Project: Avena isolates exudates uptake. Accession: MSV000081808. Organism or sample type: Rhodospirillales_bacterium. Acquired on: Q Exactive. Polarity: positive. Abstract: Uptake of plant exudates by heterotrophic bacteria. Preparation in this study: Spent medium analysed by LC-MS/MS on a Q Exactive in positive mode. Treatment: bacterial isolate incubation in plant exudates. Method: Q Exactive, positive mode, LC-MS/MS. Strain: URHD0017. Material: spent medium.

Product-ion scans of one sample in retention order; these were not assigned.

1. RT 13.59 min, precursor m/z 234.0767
strong (>30%): 144.9935 234.0779 112.0739
medium (5-30%): 62.9828
weak (<5%): 76.0264 123.1628

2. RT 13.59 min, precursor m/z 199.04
strong (>30%): 83.0224
medium (5-30%): 139.0118 74.0973
weak (<5%): 100.0762 96.0062

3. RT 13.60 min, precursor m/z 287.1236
strong (>30%): 211.1085 269.1139 93.0552
medium (5-30%): 185.0925 141.0188 197.0930 75.0449 142.0862 57.0345
weak (<5%): 142.0711 121.8381 52.0312

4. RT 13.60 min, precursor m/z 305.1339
strong (>30%): 211.1084 269.1136
medium (5-30%): 219.1753 287.1265 186.0773 234.2946

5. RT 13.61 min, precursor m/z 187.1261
strong (>30%): 88.0223 187.1269
medium (5-30%): 83.0864

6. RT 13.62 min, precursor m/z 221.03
strong (>30%): 160.9939 117.9880
medium (5-30%): 87.9779 105.0043 62.9827
weak (<5%): 142.9831 132.9253 135.1557 100.9193

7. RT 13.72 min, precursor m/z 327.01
strong (>30%): 98.9848
medium (5-30%): 174.9926
weak (<5%): 251.0001 192.9848 89.9894 75.9088

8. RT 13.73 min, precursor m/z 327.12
strong (>30%): 98.9849 327.1161
medium (5-30%): 174.9926
weak (<5%): 172.9142 152.0454

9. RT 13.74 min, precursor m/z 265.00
strong (>30%): 241.9873 86.0609 229.1187 247.1299 223.9778
medium (5-30%): 181.0974 256.0038
weak (<5%): 57.9408

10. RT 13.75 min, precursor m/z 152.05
strong (>30%): 152.0475 59.0740
medium (5-30%): 58.0661
weak (<5%): 142.9052 70.0725 150.1098 107.0343

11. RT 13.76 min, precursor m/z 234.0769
strong (>30%): 144.9934 234.0771 112.0739
weak (<5%): 98.0325 86.0151 56.9160

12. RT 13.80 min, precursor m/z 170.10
strong (>30%): 89.0717 170.0970 72.0453
medium (5-30%): 83.0863
weak (<5%): 154.0885

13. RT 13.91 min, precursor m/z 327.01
strong (>30%): 98.9850 174.9926
medium (5-30%): 251.0018
weak (<5%): 134.0141

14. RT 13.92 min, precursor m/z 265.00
strong (>30%): 241.9882 223.9778 86.0610 229.1192
medium (5-30%): 256.0038 247.1293 181.0970 248.1119 132.9286 180.1143 70.0771 113.0402
weak (<5%): 53.0031

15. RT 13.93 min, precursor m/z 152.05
strong (>30%): 152.0477
medium (5-30%): 59.0741 58.0662
weak (<5%): 127.1165

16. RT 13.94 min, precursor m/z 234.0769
strong (>30%): 144.9934 234.0773
medium (5-30%): 112.0740
weak (<5%): 182.9482

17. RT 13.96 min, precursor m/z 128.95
strong (>30%): 84.0452 62.9828
medium (5-30%): 55.0553 111.0559

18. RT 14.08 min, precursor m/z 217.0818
strong (>30%): 102.0556 189.0875
medium (5-30%): 143.0822 217.0827 171.0764 173.0817 155.0707 56.0506 58.0662 145.0975 70.0661
weak (<5%): 90.0558 111.0448 183.0129 64.0317 101.0600 129.9479

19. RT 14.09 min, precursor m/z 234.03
strong (>30%): 144.9935 104.9930 112.0739
weak (<5%): 174.0141 62.9829 216.0247 138.9824 139.0577

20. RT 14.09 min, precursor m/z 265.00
strong (>30%): 241.9877 265.0037 223.9775
medium (5-30%): 256.0032 86.0608 229.1180 54.0330 253.8641 50.9395 67.0822 55.0381
weak (<5%): 52.9866

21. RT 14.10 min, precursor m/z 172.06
strong (>30%): 130.0504 89.0718 84.0452 72.0454
medium (5-30%): 102.0556 83.0865 98.9852
weak (<5%): 90.0752 97.1110

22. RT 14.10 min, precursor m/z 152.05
strong (>30%): 152.0477
medium (5-30%): 58.0662 59.0740
weak (<5%): 134.0607 139.0045 101.0204 116.9252 60.0773 90.9897

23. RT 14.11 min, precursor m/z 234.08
strong (>30%): 144.9933 234.0778 112.0739
medium (5-30%): 104.9930
weak (<5%): 174.0145 62.9829 223.8840

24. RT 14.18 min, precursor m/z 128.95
strong (>30%): 84.0453 128.9540
medium (5-30%): 62.9828
weak (<5%): 86.0973 111.0556 55.0553 101.0597 85.9086 54.0819

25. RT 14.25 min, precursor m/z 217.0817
strong (>30%): 102.0556 189.0874 143.0818
medium (5-30%): 217.0822 58.0661 171.0764 56.0505 145.0975 155.0708 190.0908
weak (<5%): 70.0659 199.0720 111.0445 90.0559

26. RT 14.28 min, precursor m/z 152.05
strong (>30%): 152.0477
medium (5-30%): 59.0739 58.0662
weak (<5%): 134.0610 74.0006 134.0298 80.0535 59.9524

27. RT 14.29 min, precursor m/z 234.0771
strong (>30%): 144.9935 234.0773 112.0738
weak (<5%): 208.1608 104.9930 196.9520 58.0161 71.0898

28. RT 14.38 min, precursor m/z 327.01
strong (>30%): 98.9849
medium (5-30%): 174.9929
weak (<5%): 268.7725 200.8281 180.1328

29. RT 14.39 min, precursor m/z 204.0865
strong (>30%): 204.0872 158.0816 114.0555 70.0661
medium (5-30%): 149.0237 103.0396 102.0555
weak (<5%): 56.0505 159.0853 130.0500 138.0555 86.0610 57.0707 160.0614 126.0554 174.1317

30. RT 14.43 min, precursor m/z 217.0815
strong (>30%): 102.0557 189.0872
medium (5-30%): 143.0820 217.0822 173.0812 111.0445 155.0707 190.0922 84.0714
weak (<5%): 58.0660 99.1377 63.9920 56.0505

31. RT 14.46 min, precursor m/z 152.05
strong (>30%): 152.0476 59.0740
medium (5-30%): 58.0663

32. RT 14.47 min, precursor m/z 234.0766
strong (>30%): 144.9934 234.0771 112.0738
medium (5-30%): 174.0768 217.8158 121.0502 102.0559 130.8291 160.8037

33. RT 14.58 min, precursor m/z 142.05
strong (>30%): 114.0557 142.0503
medium (5-30%): 60.0454 68.0505 84.0453 83.0862 115.0578
weak (<5%): 55.0553 65.0661

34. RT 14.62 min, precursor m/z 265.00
strong (>30%): 241.9879 265.0038 223.9775
medium (5-30%): 256.0037 212.8689 130.0890
weak (<5%): 172.1691 58.0404

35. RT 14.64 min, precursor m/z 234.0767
strong (>30%): 144.9932 234.0772 112.0739
weak (<5%): 132.0470 79.9367

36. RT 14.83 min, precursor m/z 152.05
strong (>30%): 152.0478
medium (5-30%): 58.0662 59.0740
weak (<5%): 50.9806

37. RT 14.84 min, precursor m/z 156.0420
strong (>30%): 156.0426
medium (5-30%): 74.0974 130.0635
weak (<5%): 81.8323 88.2076 60.8320 56.8844

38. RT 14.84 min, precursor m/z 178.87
strong (>30%): 178.8739
medium (5-30%): 88.0224

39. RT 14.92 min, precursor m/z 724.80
strong (>30%): 136.9406 234.9176
medium (5-30%): 332.8947
weak (<5%): 234.9411 528.8496 430.8735

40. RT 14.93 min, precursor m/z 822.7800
strong (>30%): 136.9405 234.9177
medium (5-30%): 332.8950 528.8495
weak (<5%): 475.9682 583.0953 654.2172

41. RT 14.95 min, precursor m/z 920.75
strong (>30%): 234.9176 136.9405 332.8942
weak (<5%): 234.8949 528.8478 220.9968 136.9635 186.1268 420.8484 201.1649

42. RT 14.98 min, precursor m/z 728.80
strong (>30%): 136.9405 236.9167 138.9386 234.9172
medium (5-30%): 334.8928 238.9155 575.8190 153.9454 285.8950 124.9591 233.1489 70.0828 136.9648

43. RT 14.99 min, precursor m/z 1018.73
strong (>30%): 234.9176 136.9404 332.8947
medium (5-30%): 626.8204 528.8483 430.8708
weak (<5%): 235.9212

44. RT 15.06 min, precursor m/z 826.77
strong (>30%): 136.9404 234.9177 138.9388 236.9160
medium (5-30%): 334.8929 332.8953 609.6378 167.9582 488.4594 329.6931 628.9341 148.0826 94.9558
weak (<5%): 113.8721

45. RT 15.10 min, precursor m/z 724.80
strong (>30%): 136.9406 234.9178
medium (5-30%): 332.8946 528.8508
weak (<5%): 430.8719

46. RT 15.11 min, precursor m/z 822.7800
strong (>30%): 136.9406 234.9178
medium (5-30%): 332.8950 528.8475

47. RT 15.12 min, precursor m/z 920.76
strong (>30%): 234.9176 136.9405 332.8946
medium (5-30%): 626.8212 528.8470
weak (<5%): 430.8723

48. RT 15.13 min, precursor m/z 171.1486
strong (>30%): 89.0717 171.1499 72.0454
medium (5-30%): 83.0865

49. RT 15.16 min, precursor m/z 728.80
strong (>30%): 136.9406 138.9388 236.9159 234.9175
medium (5-30%): 334.8918 532.8458 644.7451 140.9361
weak (<5%): 332.8929 246.2857 92.8586 112.1190 83.8981 87.8623

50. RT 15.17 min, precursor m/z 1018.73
strong (>30%): 234.9175 136.9405 332.8948
medium (5-30%): 528.8492 626.8234 430.8712

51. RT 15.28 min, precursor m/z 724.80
strong (>30%): 136.9406 234.9177
medium (5-30%): 332.8948
weak (<5%): 528.8504

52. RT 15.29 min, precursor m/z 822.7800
strong (>30%): 136.9406 234.9178
medium (5-30%): 332.8947 528.8474
weak (<5%): 430.8701

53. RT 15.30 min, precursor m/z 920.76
strong (>30%): 234.9178 136.9405 332.8947
medium (5-30%): 528.8506
weak (<5%): 626.8193 430.8736 851.4931 166.1670 740.4567 216.2472 333.4031 244.7832 305.1936 355.7545

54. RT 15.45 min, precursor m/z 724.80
strong (>30%): 136.9406 234.9178
medium (5-30%): 332.8957 528.8463
weak (<5%): 234.9413 430.8712

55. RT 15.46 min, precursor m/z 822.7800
strong (>30%): 136.9405 234.9176
medium (5-30%): 332.8948 528.8464
weak (<5%): 534.1296 763.6486

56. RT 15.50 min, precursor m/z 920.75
strong (>30%): 234.9175 136.9404 332.8944
medium (5-30%): 528.8406 627.9471 390.2362 287.7797 125.1087
weak (<5%): 200.8138

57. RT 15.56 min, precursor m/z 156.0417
strong (>30%): 156.0424
medium (5-30%): 74.0974 130.0632
weak (<5%): 105.0372

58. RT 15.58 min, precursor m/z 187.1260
strong (>30%): 88.0223 187.1268
medium (5-30%): 83.0864
weak (<5%): 102.9069

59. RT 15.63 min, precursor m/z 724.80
strong (>30%): 136.9408 234.9177
medium (5-30%): 332.8947 176.8759 718.7960 231.1330 56.0139

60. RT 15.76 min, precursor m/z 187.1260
strong (>30%): 88.0224 187.1267
medium (5-30%): 83.0863
weak (<5%): 105.1352 84.0959
